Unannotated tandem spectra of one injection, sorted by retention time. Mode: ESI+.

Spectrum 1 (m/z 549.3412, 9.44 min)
Tall, > 40 % | 549.3420 / 491.3373 / 185.0811 / 167.0706
Medium, 10–40 % | 546.3807 / 492.3370 / 439.2325 / 437.2154 / 379.2125 / 203.0498 / 139.0757
Short, ≤ 10 % | 547.3825 / 440.2355 / 438.2257 / 377.1873 / 186.0861 / 183.0677 / 168.0734 / 165.0542 / 140.0789 / 121.0650 / 95.0854

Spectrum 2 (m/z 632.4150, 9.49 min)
Tall, > 40 % | 632.4128
Medium, 10–40 % | 630.3973 / 572.3898 / 308.1468 / 293.1736 / 211.0956
Short, ≤ 10 % | 576.3362 / 573.3839 / 520.3010 / 516.3450 / 461.2696 / 460.2713 / 244.1316 / 234.1519

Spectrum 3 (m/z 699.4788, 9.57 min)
Tall, > 40 % | 699.4778
Short, ≤ 10 % | 679.4622 / 665.6017 / 564.3874 / 563.3835 / 505.3326 / 447.2967 / 401.3517 / 389.2535 / 385.3460 / 384.3283 / 157.1188

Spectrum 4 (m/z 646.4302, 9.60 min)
Tall, > 40 % | 646.4305
Medium, 10–40 % | 586.4108
Short, ≤ 10 % | 644.4141 / 588.4120 / 587.4128 / 584.3757 / 568.4185 / 535.3055 / 534.3043 / 475.2889 / 474.2813 / 362.1577 / 337.1059 / 316.2307 / 281.1582 / 280.1559 / 262.1453 / 235.1513 / 234.1504 / 216.1382 / 207.1404 / 203.0537

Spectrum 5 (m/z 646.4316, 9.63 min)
Tall, > 40 % | 646.4325
Medium, 10–40 % | 644.4189 / 337.1071 / 280.1542 / 234.1492 / 223.0928
Short, ≤ 10 % | 587.4121 / 586.4012 / 584.3961 / 535.3016 / 534.3091 / 532.3000 / 474.2788 / 472.2706 / 284.8138 / 283.1154 / 262.1424 / 235.1494 / 205.0859 / 203.0533 / 161.0951

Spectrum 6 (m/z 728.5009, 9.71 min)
Tall, > 40 % | 728.4971
Short, ≤ 10 % | 679.4662 / 672.4487 / 621.4215 / 563.3782 / 561.3929 / 560.3948 / 555.3434 / 505.3379 / 447.2946 / 389.2496 / 388.2448 / 361.2177 / 337.1086 / 331.2131 / 306.1693 / 260.1680 / 254.1374 / 233.1820 / 203.0532 / 195.0868 / 117.0895

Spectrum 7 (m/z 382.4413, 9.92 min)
Tall, > 40 % | 382.4419
Medium, 10–40 % | 203.0521
Short, ≤ 10 % | 273.1259 / 242.2803 / 186.2236 / 160.9927 / 158.1932 / 130.1587

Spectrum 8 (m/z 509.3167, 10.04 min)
Tall, > 40 % | 509.3172 / 203.0535

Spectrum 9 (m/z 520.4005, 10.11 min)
Tall, > 40 % | 520.4001 / 250.1428
Medium, 10–40 % | 408.2789 / 296.1496 / 278.1391 / 251.1480 / 232.1324 / 191.1078 / 190.1231
Short, ≤ 10 % | 447.2634 / 409.2777 / 391.2054 / 307.1131 / 297.1553 / 270.3166 / 237.1114 / 219.0975 / 209.1144 / 203.0530 / 181.1257 / 163.1108 / 149.0959

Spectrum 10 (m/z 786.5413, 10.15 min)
Tall, > 40 % | 786.5423
Short, ≤ 10 % | 679.4778 / 622.4345 / 621.4295 / 563.3802 / 505.3355 / 447.3016 / 365.1335 / 331.2078 / 311.1173 / 203.0530 / 186.1237 / 184.0748

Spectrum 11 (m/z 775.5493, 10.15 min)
Tall, > 40 % | 772.4953 / 714.4937 / 563.3753 / 505.3312 / 447.2955
Medium, 10–40 % | 773.5145 / 737.5027 / 715.4973 / 679.4615 / 621.4172 / 602.3631 / 506.3454 / 389.2505 / 352.1771 / 334.1639 / 288.1581 / 233.1762 / 203.0484 / 175.1334 / 157.1085 / 117.0905 / 115.0754

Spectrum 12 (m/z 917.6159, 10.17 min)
Tall, > 40 % | 527.3011 / 471.2383 / 415.1759
Medium, 10–40 % | 731.4168 / 693.3655 / 675.3535 / 637.3018 / 619.2905 / 583.3617 / 582.2421 / 581.2388 / 563.2300 / 528.3050 / 472.2424 / 416.1799
Short, ≤ 10 % | 732.4183 / 694.3677 / 676.3560 / 638.3059 / 620.2947 / 529.3077 / 259.1701

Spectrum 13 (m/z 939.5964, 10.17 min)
Tall, > 40 % | 939.5992
Short, ≤ 10 % | 937.5845 / 750.4254 / 732.4171 / 694.3602 / 640.4278 / 639.3063 / 638.3067 / 637.2999 / 620.2904 / 583.2433 / 582.2450 / 581.2393 / 529.3130 / 528.3018 / 527.3043 / 473.2489 / 472.2394 / 471.2356 / 416.1770 / 415.1795 / 219.1751

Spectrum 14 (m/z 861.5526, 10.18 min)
Tall, > 40 % | 527.3033 / 471.2390 / 415.1770
Medium, 10–40 % | 731.4182 / 675.3493 / 637.2995 / 619.2958 / 581.2402 / 563.2285 / 528.3071 / 472.2395 / 416.1785
Short, ≤ 10 % | 861.5518 / 732.4188 / 620.2939 / 583.3644 / 582.2451 / 529.3077 / 473.2491 / 365.1105 / 203.0497 / 149.0574

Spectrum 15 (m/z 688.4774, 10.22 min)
Tall, > 40 % | 688.4758
Medium, 10–40 % | 686.4615 / 628.4555 / 203.0528
Short, ≤ 10 % | 685.6995 / 632.4428 / 629.4543 / 610.4598 / 576.3503 / 574.3334 / 516.3301 / 365.1085 / 308.1478 / 290.1427 / 280.1557 / 251.0948 / 162.9108

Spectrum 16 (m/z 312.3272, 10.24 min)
Tall, > 40 % | 312.3285
Medium, 10–40 % | 149.0553
Short, ≤ 10 % | 74.0614

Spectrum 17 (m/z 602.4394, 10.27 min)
Tall, > 40 % | 602.4402
Medium, 10–40 % | 600.4228 / 490.3154
Short, ≤ 10 % | 491.3135 / 489.3032 / 488.2960 / 376.1720 / 365.1088 / 203.0510

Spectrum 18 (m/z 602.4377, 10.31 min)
Tall, > 40 % | 602.4410
Medium, 10–40 % | 600.4214 / 490.3127 / 365.1054 / 203.0561 / 177.0863
Short, ≤ 10 % | 491.3171 / 378.1917

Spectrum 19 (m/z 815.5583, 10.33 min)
Tall, > 40 % | 815.5620
Medium, 10–40 % | 203.0520
Short, ≤ 10 % | 737.4977 / 679.4626 / 621.4201 / 563.3756 / 505.3286 / 447.3057 / 365.1115 / 337.1064 / 331.2119 / 284.8152 / 186.1252 / 175.1292

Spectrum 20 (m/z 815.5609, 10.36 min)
Tall, > 40 % | 815.5619
Medium, 10–40 % | 203.0522
Short, ≤ 10 % | 737.5114 / 621.4149 / 564.3781 / 563.3669 / 505.3358 / 365.1043 / 337.1043 / 324.9623 / 285.8141 / 284.8153 / 233.1760 / 203.0174 / 175.1322 / 157.1215 / 117.0886

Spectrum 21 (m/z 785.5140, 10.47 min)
Tall, > 40 % | 785.5139
Medium, 10–40 % | 203.0518
Short, ≤ 10 % | 707.4706 / 619.4247 / 533.3327 / 475.2924 / 337.1010 / 293.1039 / 184.0718 / 162.9038 / 87.0446

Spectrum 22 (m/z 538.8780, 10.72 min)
Tall, > 40 % | 203.0523
Medium, 10–40 % | 536.6058 / 536.5771 / 381.8006 / 282.2799
Short, ≤ 10 % | 453.7822 / 426.8008 / 408.7924 / 365.1080 / 363.7919 / 354.8087 / 336.8049 / 318.7934 / 299.3012 / 283.2778 / 281.2946 / 204.0538 / 195.0873

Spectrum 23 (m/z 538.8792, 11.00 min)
Tall, > 40 % | 203.0515
Medium, 10–40 % | 536.6133 / 536.5771 / 282.2803
Short, ≤ 10 % | 537.2610 / 444.8076 / 426.7950 / 408.7890 / 382.8058 / 381.8080 / 363.7878 / 336.8046 / 318.7924 / 308.8057 / 299.3042 / 283.2814 / 281.2983 / 204.0564 / 195.0891

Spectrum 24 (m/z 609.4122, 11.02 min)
Tall, > 40 % | 609.4164 / 203.0524
Medium, 10–40 % | 204.0545
Short, ≤ 10 % | 282.3118 / 80.9490

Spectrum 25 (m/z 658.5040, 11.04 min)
Tall, > 40 % | 658.5031
Medium, 10–40 % | 546.3790
Short, ≤ 10 % | 656.4894 / 547.3785 / 544.3703 / 434.2525 / 365.1073

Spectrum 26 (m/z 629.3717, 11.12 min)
Tall, > 40 % | 629.3732
Medium, 10–40 % | 365.1065
Short, ≤ 10 % | 585.5394 / 203.0491

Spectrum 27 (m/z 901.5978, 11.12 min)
Tall, > 40 % | 901.5994
Short, ≤ 10 % | 899.6164 / 899.1151 / 881.5842 / 878.5820 / 823.5283 / 765.4874 / 707.4606 / 649.4098 / 591.3720 / 533.3320 / 475.2951 / 417.2395 / 365.1106 / 359.2037 / 337.1039 / 231.0816 / 200.1227 / 99.0805 / 87.0446

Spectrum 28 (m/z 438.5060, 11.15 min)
Tall, > 40 % | 438.5057
Medium, 10–40 % | 203.0518

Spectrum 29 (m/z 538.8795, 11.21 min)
Tall, > 40 % | 203.0521
Medium, 10–40 % | 536.6135
Short, ≤ 10 % | 537.2489 / 471.7872 / 427.8102 / 426.8027 / 408.7890 / 381.8005 / 363.7904 / 354.8125 / 343.8186 / 336.7991 / 318.7911 / 282.2819 / 280.8704 / 205.0619 / 204.0595 / 190.9023

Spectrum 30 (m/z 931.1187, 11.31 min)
Tall, > 40 % | 931.1205
Short, ≤ 10 % | 928.6312 / 928.1263 / 881.5898 / 824.5569 / 823.5468 / 765.4997 / 708.4567 / 707.4528 / 649.3993 / 591.3743 / 533.3290 / 475.2914 / 417.2466 / 365.1036 / 258.1638 / 203.0513 / 157.1208 / 99.0808 / 87.0451

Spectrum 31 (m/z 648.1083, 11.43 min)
Tall, > 40 % | 648.1077
Medium, 10–40 % | 337.1034 / 203.0542
Short, ≤ 10 % | 621.4163 / 505.3379 / 447.2881 / 438.2880 / 409.2725 / 389.2611 / 365.1013 / 338.1047 / 132.9856

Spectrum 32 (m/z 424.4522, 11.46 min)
Tall, > 40 % | 424.4509
Medium, 10–40 % | 172.1705
Short, ≤ 10 % | 365.1039 / 203.0515 / 200.2040 / 185.0441 / 116.1073

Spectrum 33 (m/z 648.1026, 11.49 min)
Tall, > 40 % | 648.1044
Medium, 10–40 % | 337.1057
Short, ≤ 10 % | 632.0833 / 621.4103 / 525.3510 / 510.3260 / 475.2892 / 447.2954 / 438.7920 / 438.2947 / 389.2536 / 380.2475 / 365.1080 / 338.1080 / 284.8140 / 268.8170 / 203.0521 / 157.1047 / 135.0033

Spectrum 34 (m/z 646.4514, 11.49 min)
Tall, > 40 % | 337.1036 / 203.0527
Medium, 10–40 % | 632.4273 / 632.0886 / 447.2944 / 389.2537 / 380.2435 / 365.1012 / 313.1974 / 284.8142 / 158.9632

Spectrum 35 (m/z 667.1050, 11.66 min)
Tall, > 40 % | 667.1068
Medium, 10–40 % | 365.1050 / 203.0534
Short, ≤ 10 % | 651.7709 / 539.3542 / 475.2901 / 452.2838 / 87.0424

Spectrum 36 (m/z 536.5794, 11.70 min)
Tall, > 40 % | 536.5787
Medium, 10–40 % | 203.0520
Short, ≤ 10 % | 408.7871 / 381.8045 / 366.1106 / 365.1024 / 336.8031 / 318.7892 / 284.2979 / 282.2766 / 204.0567 / 190.9089 / 135.0060

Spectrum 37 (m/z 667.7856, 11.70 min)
Tall, > 40 % | 667.7872
Short, ≤ 10 % | 651.7682 / 651.4214 / 649.4208 / 591.3742 / 568.3621 / 510.8331 / 510.3279 / 505.3435 / 496.8334 / 467.8148 / 447.2974 / 365.1059 / 204.0531 / 203.0549 / 157.1211

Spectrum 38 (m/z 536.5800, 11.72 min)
Tall, > 40 % | 536.5786
Medium, 10–40 % | 203.0527
Short, ≤ 10 % | 534.5947 / 426.7858 / 381.7998 / 366.1190 / 365.1036 / 336.8006 / 318.7943 / 284.2985 / 282.2824 / 204.0539 / 135.0045

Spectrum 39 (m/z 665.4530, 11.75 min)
Tall, > 40 % | 663.4451 / 651.7741 / 621.4141 / 551.3332 / 495.2679 / 452.2922 / 394.7384 / 365.0983 / 203.0555 / 186.1260 / 175.1341 / 135.0053

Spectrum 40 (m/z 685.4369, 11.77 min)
Tall, > 40 % | 685.4378
Short, ≤ 10 % | 203.0527

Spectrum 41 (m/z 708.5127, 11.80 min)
Tall, > 40 % | 664.4596 / 663.4559 / 608.3964 / 607.3925 / 551.3298 / 495.2683
Medium, 10–40 % | 552.3340 / 496.2733
Short, ≤ 10 % | 708.5132 / 705.8043 / 666.4558 / 665.4631 / 663.3109 / 609.3977 / 554.3378 / 553.3385 / 552.2555 / 497.2771 / 440.2111 / 439.2032 / 383.1411 / 203.0551

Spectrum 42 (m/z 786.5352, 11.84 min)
Tall, > 40 % | 124.0867
Medium, 10–40 % | 663.4550 / 607.3917 / 125.0828 / 123.0907
Short, ≤ 10 % | 665.4600 / 664.4607 / 609.3993 / 608.3867 / 552.3304 / 551.3299 / 496.2717 / 495.2661 / 439.1952 / 130.0857 / 129.1008 / 127.0859 / 126.0881 / 126.0546 / 122.0943 / 108.0449

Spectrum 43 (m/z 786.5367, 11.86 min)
Tall, > 40 % | 124.0863
Medium, 10–40 % | 607.3951 / 125.0837
Short, ≤ 10 % | 664.4533 / 663.4557 / 608.3953 / 551.3292 / 495.2705 / 125.0588 / 124.0531 / 123.0904 / 122.0957

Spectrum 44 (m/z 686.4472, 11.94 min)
Tall, > 40 % | 686.4494
Short, ≤ 10 % | 684.4281 / 683.4396 / 671.4580 / 671.1166 / 670.7740 / 649.4073 / 481.3009 / 475.2867 / 452.2857 / 438.7907 / 417.2464 / 394.2415 / 365.2216 / 203.0541 / 117.0930

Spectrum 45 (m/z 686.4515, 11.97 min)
Tall, > 40 % | 686.4512
Short, ≤ 10 % | 684.7073 / 671.4510 / 671.1179 / 670.7847 / 559.5203 / 539.3440 / 533.3310 / 496.3232 / 447.2872 / 438.2837 / 394.2418 / 229.1453 / 203.0533 / 200.1216 / 87.0441

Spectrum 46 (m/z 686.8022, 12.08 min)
Tall, > 40 % | 686.8005
Medium, 10–40 % | 409.2717
Short, ≤ 10 % | 683.4429 / 679.4572 / 496.3375 / 365.1073 / 203.0531

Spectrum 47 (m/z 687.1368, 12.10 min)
Tall, > 40 % | 687.1395
Medium, 10–40 % | 685.4382
Short, ≤ 10 % | 447.2960 / 438.2812 / 366.1084 / 203.0550

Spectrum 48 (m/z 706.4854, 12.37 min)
Tall, > 40 % | 706.4833
Short, ≤ 10 % | 496.3201 / 438.2926 / 380.2419 / 365.1044 / 342.2195 / 203.0535 / 190.9010

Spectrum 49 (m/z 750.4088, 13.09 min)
Tall, > 40 % | 711.3788 / 710.3818 / 709.3803
Medium, 10–40 % | 712.3824
Short, ≤ 10 % | 713.3894 / 710.2523 / 695.3472 / 693.3466 / 365.1051

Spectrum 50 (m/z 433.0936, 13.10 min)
Tall, > 40 % | 365.1044 / 203.0520
Medium, 10–40 % | 366.1080 / 267.0436 / 185.0428
Short, ≤ 10 % | 431.3013 / 158.9630 / 135.0027

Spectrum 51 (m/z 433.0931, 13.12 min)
Tall, > 40 % | 365.1053
Medium, 10–40 % | 366.1093 / 267.0447 / 203.0530 / 185.0406
Short, ≤ 10 % | 367.1088 / 365.0195 / 311.2908 / 226.9538 / 207.0257 / 204.0527 / 186.0512 / 184.8901 / 158.9634 / 135.0038 / 116.9844 / 104.9909 / 90.9788

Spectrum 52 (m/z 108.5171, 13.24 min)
Tall, > 40 % | 102.9540 / 99.9479 / 97.0098 / 57.9370
Medium, 10–40 % | 106.0141 / 101.9475 / 98.9571 / 92.9461 / 90.9484 / 88.0026

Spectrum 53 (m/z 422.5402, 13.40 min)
Tall, > 40 % | 167.0227 / 149.0116 / 131.0006
Medium, 10–40 % | 377.0184 / 290.9063 / 246.8965 / 226.8932 / 112.9904 / 98.9753

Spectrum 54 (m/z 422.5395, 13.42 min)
Tall, > 40 % | 149.0124 / 131.0015
Medium, 10–40 % | 292.9178 / 167.0193 / 164.9818

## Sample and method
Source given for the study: food metagenome
Mass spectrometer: maXis
Preparation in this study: Standard global foodomics ethanol extraction; C18 reversed-phase UHPLC; Bruker maXis Impact QTOF, positive polarity LC-MS/MS.
Sample: method: C18 RP-UHPLC, positive mode, Bruker maXis Impact; beverage category: fruit; extract: ethanol extraction; material: coffee liqueur
Title: GFOP beverage
Tags: food, beverage
